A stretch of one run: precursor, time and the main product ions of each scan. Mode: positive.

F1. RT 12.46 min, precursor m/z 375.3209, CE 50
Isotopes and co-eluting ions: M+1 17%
- 33-100%: 50.8711; 55.7599; 86.3626; 99.5561; 228.4341

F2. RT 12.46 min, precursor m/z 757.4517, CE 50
- 33-100%: 84.0806; 86.0962; 110.0713; 120.0804; 129.1022; 673.2858
- 8-33%: 203.0770; 223.0260; 567.4144

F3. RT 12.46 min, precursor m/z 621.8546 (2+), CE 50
- 33-100%: 151.0495; 229.7230; 425.6976; 792.7261

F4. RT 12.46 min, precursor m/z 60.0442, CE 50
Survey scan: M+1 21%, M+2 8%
- 33-100%: 43.0178; 60.0443
- 0-8%: 42.0337

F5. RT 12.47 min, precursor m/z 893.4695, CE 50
- 33-100%: 110.0710; 129.1023
- 8-33%: 102.9574; 508.1391

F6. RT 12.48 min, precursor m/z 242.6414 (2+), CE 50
- 33-100%: 58.0650; 84.0806; 88.0391; 240.1702; 242.6417; 306.2176
- 8-33%: 134.0449; 153.6121; 185.1282; 369.2483

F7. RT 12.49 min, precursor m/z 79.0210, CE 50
- 33-100%: 79.0211
- 8-33%: 50.6147

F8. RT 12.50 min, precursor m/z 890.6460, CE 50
- 33-100%: 405.3129; 767.4417; 862.8263; 884.1326

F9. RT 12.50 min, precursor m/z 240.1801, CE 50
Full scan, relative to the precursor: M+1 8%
- 33-100%: 52.7164; 53.9463; 80.9135; 235.4005

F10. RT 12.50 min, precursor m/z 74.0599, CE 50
- 33-100%: 46.0650
- 0-8%: 74.0603

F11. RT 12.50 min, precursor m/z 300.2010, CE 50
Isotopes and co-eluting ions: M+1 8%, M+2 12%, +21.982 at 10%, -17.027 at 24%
- 33-100%: 53.1841; 68.0270; 84.8426; 213.2097

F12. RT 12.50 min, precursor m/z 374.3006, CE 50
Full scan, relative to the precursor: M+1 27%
- 33-100%: 60.1113; 66.7086; 69.5202; 145.8563; 184.0978

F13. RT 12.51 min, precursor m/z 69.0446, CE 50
- 33-100%: 69.0447
- 8-33%: 53.1327

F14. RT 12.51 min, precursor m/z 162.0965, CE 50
- 33-100%: 79.6472; 115.0880
- 8-33%: 60.2922; 62.7159; 86.7705; 112.6758

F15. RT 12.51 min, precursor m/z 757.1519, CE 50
- 33-100%: 84.0807; 86.0964; 110.0714; 208.2142; 322.7944

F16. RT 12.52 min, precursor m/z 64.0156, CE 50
- 33-100%: 40.1549; 41.6259; 41.6996; 41.8466; 42.1205; 47.6604; 47.6634; 47.6767; 47.9522; 55.9559

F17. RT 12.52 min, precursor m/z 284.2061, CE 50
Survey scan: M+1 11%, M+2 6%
- 33-100%: 104.6401; 107.7206; 141.9849; 143.6453; 171.4913; 181.8493; 212.3598; 233.3203; 257.2433

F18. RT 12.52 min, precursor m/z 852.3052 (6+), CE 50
- 33-100%: 381.7362; 1202.9965; 1719.5073; 2376.1780

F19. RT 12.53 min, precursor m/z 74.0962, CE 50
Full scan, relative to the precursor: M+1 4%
- 33-100%: 74.0963
- 8-33%: 46.0650

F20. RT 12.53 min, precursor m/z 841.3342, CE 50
- 33-100%: 535.8105; 841.3467

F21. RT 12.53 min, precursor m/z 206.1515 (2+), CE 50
- 33-100%: 58.0652; 84.0808; 206.1514
- 8-33%: 61.9508; 70.0652; 98.7778; 101.7454; 138.8788; 159.5541; 228.4193

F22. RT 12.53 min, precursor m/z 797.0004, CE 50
- 33-100%: 459.1609; 570.8453

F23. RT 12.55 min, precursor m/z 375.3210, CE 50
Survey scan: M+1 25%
- 33-100%: 150.7365; 207.8553; 211.3491

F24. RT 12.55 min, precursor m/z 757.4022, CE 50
- 33-100%: 588.0717; 743.7429

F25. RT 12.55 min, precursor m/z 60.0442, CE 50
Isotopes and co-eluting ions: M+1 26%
- 33-100%: 43.0178; 60.0443
- 0-8%: 42.0337

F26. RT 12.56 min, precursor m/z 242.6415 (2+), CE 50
- 33-100%: 58.0651; 84.0807; 88.0391; 240.1711
- 8-33%: 67.0544; 98.0781; 134.0448; 153.6124; 306.2184; 351.2406

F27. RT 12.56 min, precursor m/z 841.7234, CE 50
- 33-100%: 767.4276

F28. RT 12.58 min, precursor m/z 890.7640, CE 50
- 33-100%: 536.2909; 725.3127; 767.4441

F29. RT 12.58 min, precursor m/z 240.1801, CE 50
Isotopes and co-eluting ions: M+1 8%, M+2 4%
- 33-100%: 54.9039; 71.0286; 89.0600; 107.0264; 164.0436; 164.7990; 176.9575; 200.7911; 205.2320; 232.2587

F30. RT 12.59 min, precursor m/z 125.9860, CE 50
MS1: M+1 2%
- 33-100%: 84.9596; 108.0445
- 8-33%: 81.0338; 104.9124

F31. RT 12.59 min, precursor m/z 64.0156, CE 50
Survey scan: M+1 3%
- 33-100%: 40.0174; 41.3661; 45.9939; 50.4150; 50.7336; 52.4829; 52.9268; 57.2543; 57.8356; 61.6125

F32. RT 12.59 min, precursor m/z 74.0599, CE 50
- 33-100%: 46.0650
- 0-8%: 74.0601

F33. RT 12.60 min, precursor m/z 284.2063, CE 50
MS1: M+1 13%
- 33-100%: 51.3868; 91.2586; 94.7072; 102.4048; 174.9339; 184.3034; 218.5353

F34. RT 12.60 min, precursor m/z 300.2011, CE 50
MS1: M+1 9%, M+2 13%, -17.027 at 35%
- 33-100%: 52.2735; 55.8613; 59.2878; 61.1918; 85.8925; 158.7466; 212.9534

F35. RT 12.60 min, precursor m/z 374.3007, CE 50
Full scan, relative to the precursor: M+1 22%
- 33-100%: 54.3012; 115.2190; 185.8954; 227.4698

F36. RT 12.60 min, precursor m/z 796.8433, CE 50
- 33-100%: 1039.8306; 1148.8196

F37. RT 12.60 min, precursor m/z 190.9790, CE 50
- 33-100%: 64.3258; 105.9625; 108.0434; 111.3333

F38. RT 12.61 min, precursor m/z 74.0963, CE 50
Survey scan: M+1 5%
- 33-100%: 74.0964
- 8-33%: 46.0650

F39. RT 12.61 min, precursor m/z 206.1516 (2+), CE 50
- 33-100%: 58.0651; 206.1509
- 8-33%: 56.7951; 76.3240; 79.2333; 84.0808; 282.2123

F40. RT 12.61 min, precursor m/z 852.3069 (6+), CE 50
- 33-100%: 1205.0111; 1747.8910; 2013.2463; 3337.0989

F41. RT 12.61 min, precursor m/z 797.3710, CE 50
- 33-100%: 627.2629

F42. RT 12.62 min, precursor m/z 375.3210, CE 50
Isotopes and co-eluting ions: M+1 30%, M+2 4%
- 33-100%: 54.2911; 59.1781; 87.2978; 327.5927

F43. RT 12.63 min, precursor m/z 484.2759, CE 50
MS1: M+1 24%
- 33-100%: 135.8257; 148.0934; 359.2642; 484.2774

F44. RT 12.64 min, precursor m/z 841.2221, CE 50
- 33-100%: 804.7611

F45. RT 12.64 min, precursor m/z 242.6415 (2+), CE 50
- 33-100%: 58.0651; 80.4632; 84.0809; 134.0448; 181.2979; 185.1286; 240.1707; 428.8252

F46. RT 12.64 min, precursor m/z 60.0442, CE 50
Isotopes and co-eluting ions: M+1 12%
- 33-100%: 43.0178; 60.0443
- 0-8%: 42.0337

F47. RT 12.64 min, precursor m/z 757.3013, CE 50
- 33-100%: 437.5573; 454.8820; 498.8297; 536.3942; 544.9983; 598.9840; 641.3642; 679.7302; 700.4941; 734.8411

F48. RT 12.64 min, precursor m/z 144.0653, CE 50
- 33-100%: 72.0807; 144.0658

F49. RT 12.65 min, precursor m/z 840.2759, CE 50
- 33-100%: 96.6620; 110.0713; 169.0595; 491.4120

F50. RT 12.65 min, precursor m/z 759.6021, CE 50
- 33-100%: 84.0805; 103.0539; 110.0712; 131.9670

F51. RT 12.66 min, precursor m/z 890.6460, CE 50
- 33-100%: 615.2589; 820.4847

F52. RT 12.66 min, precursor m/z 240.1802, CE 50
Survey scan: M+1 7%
- 33-100%: 52.7750; 62.7813; 109.2265; 109.2505; 156.1288; 202.4569

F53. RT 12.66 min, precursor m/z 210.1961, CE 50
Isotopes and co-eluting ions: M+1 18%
- 33-100%: 56.7155; 67.0106; 72.3913

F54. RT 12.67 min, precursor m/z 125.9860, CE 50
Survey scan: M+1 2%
- 33-100%: 108.0446
- 8-33%: 42.8679; 47.6086; 112.6888

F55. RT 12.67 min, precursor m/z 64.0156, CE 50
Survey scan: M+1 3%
- 33-100%: 50.4190; 61.8478

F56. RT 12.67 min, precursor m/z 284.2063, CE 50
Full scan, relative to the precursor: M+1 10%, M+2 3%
- 33-100%: 54.3811; 78.9166; 92.7017; 105.0717; 107.6409; 171.1715; 188.3907

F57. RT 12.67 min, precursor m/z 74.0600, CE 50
- 33-100%: 46.0651
- 0-8%: 74.0603

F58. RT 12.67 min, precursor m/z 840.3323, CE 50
- 33-100%: 110.0714; 150.7925; 220.7860; 816.7019

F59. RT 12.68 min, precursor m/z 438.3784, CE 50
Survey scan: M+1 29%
- 33-100%: 65.8180; 94.1543; 94.6364; 101.8960; 107.8201; 108.1527; 228.4275; 280.6303; 321.3987; 343.6548

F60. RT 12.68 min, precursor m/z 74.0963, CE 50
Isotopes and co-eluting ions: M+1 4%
- 33-100%: 74.0964
- 8-33%: 46.0650

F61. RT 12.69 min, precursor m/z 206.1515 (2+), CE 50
- 33-100%: 58.0651; 84.0807; 206.1527
- 8-33%: 60.8597; 66.2591; 94.5556; 103.0054; 152.8904; 156.9847; 183.1897

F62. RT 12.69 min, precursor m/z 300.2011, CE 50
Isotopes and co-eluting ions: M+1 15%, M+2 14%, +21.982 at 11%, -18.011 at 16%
- 33-100%: 77.0649; 89.9297; 105.6696; 200.4736; 221.4401

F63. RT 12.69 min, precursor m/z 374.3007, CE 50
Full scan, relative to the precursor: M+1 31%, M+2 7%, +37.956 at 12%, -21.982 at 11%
- 33-100%: 52.7951; 55.6441; 72.8058; 76.3346; 78.1931; 296.0568

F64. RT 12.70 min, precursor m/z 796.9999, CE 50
- 33-100%: 795.0488

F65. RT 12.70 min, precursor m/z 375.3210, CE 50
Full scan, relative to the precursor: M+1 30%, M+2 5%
- 33-100%: 53.9725; 57.9800; 68.0833; 89.8868; 108.0952; 280.8288

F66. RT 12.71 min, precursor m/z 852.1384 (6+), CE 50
- 33-100%: 1313.0830; 1614.6844; 1665.2957; 1728.9579; 1959.6852; 2761.4800; 2986.6768; 3935.4304; 3947.2590; 3983.6265

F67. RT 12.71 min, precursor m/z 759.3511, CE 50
- 33-100%: 84.0805; 110.0717; 129.1033
- 8-33%: 79.9937; 86.0974; 148.1087; 193.1146; 414.4460

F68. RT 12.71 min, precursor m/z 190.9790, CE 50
- 33-100%: 45.4655; 54.6560; 78.4748; 81.0670; 110.0249; 122.0175

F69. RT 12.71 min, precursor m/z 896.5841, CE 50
- 33-100%: 110.0714; 129.1023
- 8-33%: 120.0802; 121.6729

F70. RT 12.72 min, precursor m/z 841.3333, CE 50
- 33-100%: 467.1995; 476.2648; 654.3514; 767.4515; 772.4159

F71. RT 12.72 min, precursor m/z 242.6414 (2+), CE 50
- 33-100%: 58.0653; 60.8115; 78.4158; 80.7180; 84.0809; 120.9570; 184.4345; 240.1729

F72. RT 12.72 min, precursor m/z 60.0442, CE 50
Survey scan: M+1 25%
- 33-100%: 43.0178; 60.0443
- 0-8%: 42.0337

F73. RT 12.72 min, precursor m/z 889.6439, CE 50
- 33-100%: 110.0713; 120.0795; 121.6248

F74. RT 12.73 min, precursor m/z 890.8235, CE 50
- 33-100%: 553.3016; 654.3520; 677.4662; 829.4226

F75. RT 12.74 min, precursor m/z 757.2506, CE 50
- 33-100%: 636.2260

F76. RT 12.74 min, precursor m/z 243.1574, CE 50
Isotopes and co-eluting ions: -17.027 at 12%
- 33-100%: 84.0446; 84.0808; 95.0299; 168.9160

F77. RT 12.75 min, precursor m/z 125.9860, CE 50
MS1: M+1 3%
- 33-100%: 84.9598; 108.0442
- 8-33%: 42.6585; 50.2022; 79.2146; 123.7849

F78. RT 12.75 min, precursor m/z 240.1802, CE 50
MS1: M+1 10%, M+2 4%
- 33-100%: 78.1098; 89.0802; 90.3559; 155.5245; 159.5932; 222.4554

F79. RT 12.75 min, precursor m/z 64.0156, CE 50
- 33-100%: 47.0025; 51.2950; 59.8940; 61.1516

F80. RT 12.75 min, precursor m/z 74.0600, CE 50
- 33-100%: 46.0651
- 0-8%: 74.0604

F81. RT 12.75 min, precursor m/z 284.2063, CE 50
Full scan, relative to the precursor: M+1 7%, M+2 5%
- 33-100%: 55.7948; 56.2587; 74.4134; 80.6521; 130.3431; 146.1896; 150.8321

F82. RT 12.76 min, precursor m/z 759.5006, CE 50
- 33-100%: 84.0807; 110.0714; 129.1022; 200.2417; 347.1595; 430.2661

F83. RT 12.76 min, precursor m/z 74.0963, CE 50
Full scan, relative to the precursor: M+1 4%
- 33-100%: 74.0963
- 8-33%: 46.0650

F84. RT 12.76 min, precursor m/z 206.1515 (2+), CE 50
- 33-100%: 84.0808; 206.1522
- 8-33%: 58.0649; 65.2698; 146.8321; 231.1922; 281.4530

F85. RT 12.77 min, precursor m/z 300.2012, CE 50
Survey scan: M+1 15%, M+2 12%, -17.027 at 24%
- 33-100%: 58.2379; 65.4439; 94.7937; 134.0824

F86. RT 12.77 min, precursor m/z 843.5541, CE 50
- 33-100%: 454.4122; 678.2062; 678.3533

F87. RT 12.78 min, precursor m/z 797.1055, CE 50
- 33-100%: 586.9452; 767.4668

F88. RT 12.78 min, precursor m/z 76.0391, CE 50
- 33-100%: 62.4939; 76.0393

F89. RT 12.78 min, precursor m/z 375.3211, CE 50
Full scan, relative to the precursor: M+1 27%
- 33-100%: 97.9601; 104.1189; 239.9378; 344.8350; 366.6874

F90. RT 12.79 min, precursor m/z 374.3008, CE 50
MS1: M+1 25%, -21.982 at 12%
- 33-100%: 54.4682; 80.3200; 113.9061; 117.7761; 127.0125; 127.1757; 227.1197; 285.4619

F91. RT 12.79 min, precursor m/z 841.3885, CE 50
- 33-100%: 434.2621; 654.3556; 807.0805

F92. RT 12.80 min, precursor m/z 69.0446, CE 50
- 33-100%: 69.0446
- 8-33%: 43.5162; 45.4232; 52.2503; 62.2393

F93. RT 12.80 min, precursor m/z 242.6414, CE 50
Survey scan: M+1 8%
- 33-100%: 84.0444; 84.0808; 98.9685; 183.8984

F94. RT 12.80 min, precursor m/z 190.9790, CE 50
- 33-100%: 45.2317; 47.9702; 66.8749; 74.4590; 87.0486; 104.7367

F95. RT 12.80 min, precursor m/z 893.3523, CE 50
- 33-100%: 829.5388

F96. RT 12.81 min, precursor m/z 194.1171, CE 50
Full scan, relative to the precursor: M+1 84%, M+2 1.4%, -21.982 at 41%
- 33-100%: 135.0439; 194.1177
- 8-33%: 58.0651; 107.0493; 187.0511

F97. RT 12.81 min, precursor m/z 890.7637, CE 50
- 33-100%: 591.2908; 654.3648; 655.3539; 672.9913; 728.3965

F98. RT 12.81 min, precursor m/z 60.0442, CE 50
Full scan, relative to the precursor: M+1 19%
- 33-100%: 43.0178; 60.0443
- 0-8%: 42.0337

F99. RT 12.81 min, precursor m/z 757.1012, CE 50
- 33-100%: 413.8315; 416.3364; 446.2022; 623.5693; 644.1067

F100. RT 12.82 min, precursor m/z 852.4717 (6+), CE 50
- 33-100%: 570.8026; 925.3271; 1110.4441; 1181.3033; 2160.7151

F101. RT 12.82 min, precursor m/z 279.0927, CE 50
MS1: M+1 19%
- 33-100%: 101.6537; 105.5333; 108.1887; 119.9191; 127.3183; 140.5603; 161.9682; 279.0950

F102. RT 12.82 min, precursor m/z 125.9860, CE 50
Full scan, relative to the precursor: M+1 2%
- 33-100%: 108.0444
- 8-33%: 61.9984; 84.9599

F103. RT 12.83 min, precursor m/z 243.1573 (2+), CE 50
- 33-100%: 60.2182; 70.0651; 80.9137; 84.0446; 84.0809; 117.6055; 127.7191; 131.6269; 154.2373

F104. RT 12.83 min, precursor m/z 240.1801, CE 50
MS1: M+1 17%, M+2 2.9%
- 33-100%: 50.9490; 55.8092; 60.3181; 62.3277; 65.3757; 66.3679; 68.9752

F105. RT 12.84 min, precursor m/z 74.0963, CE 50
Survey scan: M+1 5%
- 33-100%: 74.0964
- 8-33%: 46.0650

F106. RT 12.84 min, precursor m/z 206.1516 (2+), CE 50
- 33-100%: 58.0652; 70.0652; 84.0809; 206.1523
- 8-33%: 51.9454; 77.7095; 79.0900; 363.6879

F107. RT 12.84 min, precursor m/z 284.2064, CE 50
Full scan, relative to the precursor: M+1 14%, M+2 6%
- 33-100%: 53.5046; 54.4949; 62.0163; 64.2146; 65.5038; 77.5480; 100.3116; 140.9337; 216.1924

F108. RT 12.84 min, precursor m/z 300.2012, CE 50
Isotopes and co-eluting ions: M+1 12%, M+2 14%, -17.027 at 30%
- 33-100%: 51.5382; 84.0372; 133.0867; 250.3675

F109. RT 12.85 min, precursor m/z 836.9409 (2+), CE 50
- 33-100%: 356.7791; 368.2262; 917.6348; 992.7564; 1553.9961

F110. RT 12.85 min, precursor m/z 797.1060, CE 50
- 33-100%: 586.3669

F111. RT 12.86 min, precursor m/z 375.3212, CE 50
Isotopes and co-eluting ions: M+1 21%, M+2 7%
- 33-100%: 117.1463; 158.8712; 194.9263; 281.0594

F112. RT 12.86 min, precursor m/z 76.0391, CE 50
- 33-100%: 48.3703; 50.8497; 63.9214; 76.0394

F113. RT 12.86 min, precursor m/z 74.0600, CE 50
- 33-100%: 46.0651
- 8-33%: 74.0601

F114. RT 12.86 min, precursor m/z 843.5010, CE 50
- 33-100%: 437.0984; 658.7839

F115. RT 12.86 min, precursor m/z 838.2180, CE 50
- 33-100%: 222.1851; 249.2967; 344.3122; 377.3488

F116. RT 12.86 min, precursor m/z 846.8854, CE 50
- 33-100%: 110.0711
- 8-33%: 118.1477; 120.0813; 173.8301; 207.1958

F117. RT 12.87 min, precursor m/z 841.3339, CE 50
- 33-100%: 453.9806; 548.4001; 654.3519; 807.4203; 836.9842

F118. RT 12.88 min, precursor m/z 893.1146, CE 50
- 33-100%: 110.0713
- 8-33%: 120.0806; 129.1020; 140.4095; 150.7483

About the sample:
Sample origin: Homo sapiens (uninfected)
Acquired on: Thermo Orbitrap Exploris 240
Time: 8 h
Material: red blood cells
Dose: 41 µM
Health: uninfected
Run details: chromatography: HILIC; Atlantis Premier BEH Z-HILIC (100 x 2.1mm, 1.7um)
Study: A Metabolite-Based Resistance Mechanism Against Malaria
